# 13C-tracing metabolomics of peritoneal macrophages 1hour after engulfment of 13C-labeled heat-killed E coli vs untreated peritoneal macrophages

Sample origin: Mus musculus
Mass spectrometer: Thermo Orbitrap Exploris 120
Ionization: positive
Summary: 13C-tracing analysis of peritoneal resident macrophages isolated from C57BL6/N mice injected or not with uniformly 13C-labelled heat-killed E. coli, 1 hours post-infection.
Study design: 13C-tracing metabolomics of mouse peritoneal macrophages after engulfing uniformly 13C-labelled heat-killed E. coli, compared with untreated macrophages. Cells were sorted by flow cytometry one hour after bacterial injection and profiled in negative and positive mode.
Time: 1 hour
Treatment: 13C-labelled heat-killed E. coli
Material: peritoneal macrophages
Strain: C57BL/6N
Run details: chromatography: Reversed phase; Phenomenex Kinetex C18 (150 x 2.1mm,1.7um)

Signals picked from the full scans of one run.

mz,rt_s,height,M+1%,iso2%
499.521,102,7.4e4,-,-
499.772,102,6.6e4,-,-
229.155,102,1.3e6,12,-
294.145,102,7.0e5,-,-
280.129,102,4.6e5,-,-
176.074,102,1.4e5,-,-
326.207,102,5.8e4,-,-
261.131,103,5.1e5,-,-
239.149,103,5.1e5,-,-
223.108,103,4.2e5,-,-
441.788,103,3.6e5,51,-
565.603,103,3.4e5,-,-
581.814,103,3.0e5,38,-
465.653,103,2.9e5,-,-
292.192,103,2.4e5,-,-
582.065,103,1.9e5,-,-
445.643,103,1.5e5,-,-
556.803,103,1.1e5,-,-
262.119,103,1.1e5,-,-
86.097,103,1.1e5,-,-
256.175,103,1.0e5,-,-
152.138,103,8.4e4,-,-
99.512,103,1.1e6,-,-
216.134,103,1.0e6,-,-
199.108,103,5.7e5,-,-
295.129,103,4.9e5,-,-
99.081,103,3.8e5,-,-
281.113,103,3.7e5,-,-
275.160,103,2.1e5,-,-
277.118,103,2.0e5,-,-
275.110,103,1.6e5,-,-
201.008,103,1.2e5,-,-
237.123,103,1.1e6,12,-
271.845,103,5.1e5,43,-
242.207,103,1.9e5,-,-
517.527,103,1.8e5,-,-
265.675,103,8.8e5,28,-
217.155,103,4.8e5,-,-
283.175,103,3.4e5,-,-
599.391,103,3.4e5,-,-
305.157,103,3.3e5,-,-
530.344,103,3.0e5,-,-
328.094,103,9.0e4,-,-
536.279,103,8.3e4,-,-
157.084,104,3.0e5,-,-
302.207,104,1.8e5,-,-
135.102,104,1.5e5,-,-
225.110,104,1.0e5,-,-
319.136,104,9.7e4,-,-
314.181,104,7.1e4,-,-
143.107,104,6.4e4,-,-
295.165,104,8.4e5,13,-
344.228,104,5.3e5,14,-
349.183,104,2.5e5,-,-
327.201,104,2.0e5,-,-
110.522,104,1.7e5,-,-
334.140,104,1.5e5,-,-
183.099,104,1.4e5,-,-
276.134,104,1.2e5,-,-
120.081,104,1.0e5,-,-
158.096,104,9.1e4,-,-
350.207,104,3.4e5,-,-
233.150,104,3.0e5,-,-
769.243,104,1.7e5,-,-
769.061,104,1.6e5,-,-
358.207,104,1.4e5,-,-
769.426,104,1.3e5,-,-
346.197,104,9.0e4,-,-
363.162,104,7.9e4,-,-
314.207,104,7.6e4,-,-
284.186,104,7.4e5,-,-
388.254,104,7.0e5,-,-
307.206,104,4.7e5,-,-
393.210,104,2.6e5,-,-
316.212,104,2.3e5,-,-
705.140,104,2.1e5,-,-
371.228,104,1.8e5,-,-
251.139,104,1.8e5,-,-
362.210,104,1.3e5,-,-
99.512,105,9.5e5,-,-
848.817,105,6.7e5,-,-
849.018,105,6.2e5,-,-
848.617,105,6.0e5,-,-
349.217,105,4.9e5,-,-
217.155,105,3.4e5,-,-
849.218,105,3.3e5,-,-
247.165,105,3.0e5,-,-
808.998,105,2.6e5,-,-
846.014,105,2.6e5,-,-
809.198,105,2.6e5,-,-
845.814,105,2.6e5,-,-
848.417,105,2.4e5,-,-
257.226,105,2.3e5,-,-
834.611,105,1.6e5,-,-
251.206,105,1.5e5,-,-
402.233,105,1.2e5,-,-
651.053,105,1.2e5,-,-
257.678,105,9.9e4,-,-
809.600,105,9.8e4,-,-
432.280,105,5.9e5,-,-
297.127,105,4.9e5,12,-
243.170,105,4.2e5,-,-
437.236,105,2.0e5,-,-
330.239,105,1.5e5,-,-
90.008,105,1.0e5,-,-
332.218,105,8.5e4,-,-
227.125,105,7.1e4,-,-
420.727,105,8.8e5,42,-
713.423,105,5.8e5,-,-
476.307,105,4.7e5,-,-
316.223,105,1.5e5,-,-
520.333,106,3.5e5,-,-
294.221,106,2.9e5,-,-
309.181,106,1.5e5,-,-
342.239,106,1.2e5,-,-
328.212,106,7.3e4,-,-
190.090,106,7.2e5,-,-
622.510,106,4.6e5,-,-
622.710,106,2.8e5,-,-
99.014,106,2.7e5,-,-
622.109,106,1.9e5,-,-
734.930,106,1.8e5,-,-
882.893,106,1.7e5,-,-
870.195,106,1.2e6,72,-
869.944,106,7.5e5,82,-
866.942,106,6.7e5,-,-
322.691,106,6.1e5,-,-
866.691,106,5.9e5,64,-
710.610,106,5.9e5,-,-
318.181,106,4.7e5,-,-
710.360,106,4.4e5,139,-
866.440,106,3.6e5,65,-
889.900,106,3.3e5,85,-
714.365,106,2.8e5,-,-
714.616,106,2.0e5,-,-
344.254,106,2.0e5,-,-
153.127,106,9.2e4,-,-
852.686,106,8.5e4,-,-
189.149,106,6.6e5,-,-
459.257,106,4.5e5,23,-
253.141,106,3.1e5,-,-
110.522,106,2.6e5,-,-
241.204,106,2.3e5,-,-
200.521,106,1.9e5,-,-
779.896,106,1.8e5,-,-
660.346,106,1.8e5,-,-
352.166,106,1.7e5,-,-
300.278,106,1.4e5,-,-
213.148,106,1.2e5,-,-
171.138,107,1.1e6,11,-
211.130,107,8.9e5,10,-
215.125,107,6.8e5,-,-
792.173,107,2.7e5,-,-
304.212,107,2.0e5,-,-
398.158,107,1.8e5,-,-
149.023,107,1.8e5,-,-
663.850,107,1.3e5,-,-
277.158,107,1.2e5,-,-
852.938,107,9.2e4,-,-
94.546,107,9.1e4,-,-
257.172,107,8.3e4,-,-
131.904,107,6.2e4,-,-
260.186,107,6.8e5,-,-
180.065,107,5.4e5,-,-
170.118,107,2.3e5,-,-
210.110,107,2.0e5,-,-
905.340,107,1.8e5,-,-
239.175,107,1.1e5,-,-
376.226,107,1.0e5,-,-
904.910,107,8.3e4,-,-
223.094,107,7.0e4,-,-
113.096,107,7.9e5,-,-
99.014,107,3.2e5,-,-
149.117,107,2.6e5,-,-
169.086,107,1.6e5,-,-
314.139,107,1.3e5,-,-
583.273,107,1.2e5,-,-
437.275,107,1.1e5,-,-
309.131,107,8.8e4,-,-
159.084,107,7.9e4,-,-
419.264,107,7.6e4,-,-
297.131,107,6.7e4,-,-
259.202,107,1.3e6,13,-
255.157,107,3.4e5,-,-
281.095,107,3.2e5,-,-
691.912,107,2.3e5,-,-
691.662,107,1.5e5,121,-
198.128,107,1.3e5,-,-
183.102,107,1.3e5,-,-
239.125,107,9.1e4,-,-
153.091,107,7.7e4,-,-
104.031,107,5.8e4,-,-
111.117,108,1.1e6,-,-
363.238,108,4.7e5,17,-
355.063,108,2.7e5,-,-
123.117,108,1.8e5,-,-
618.791,108,1.8e5,-,-
430.244,108,1.8e5,-,-
267.120,108,1.5e5,-,-
100.011,108,1.1e5,-,-
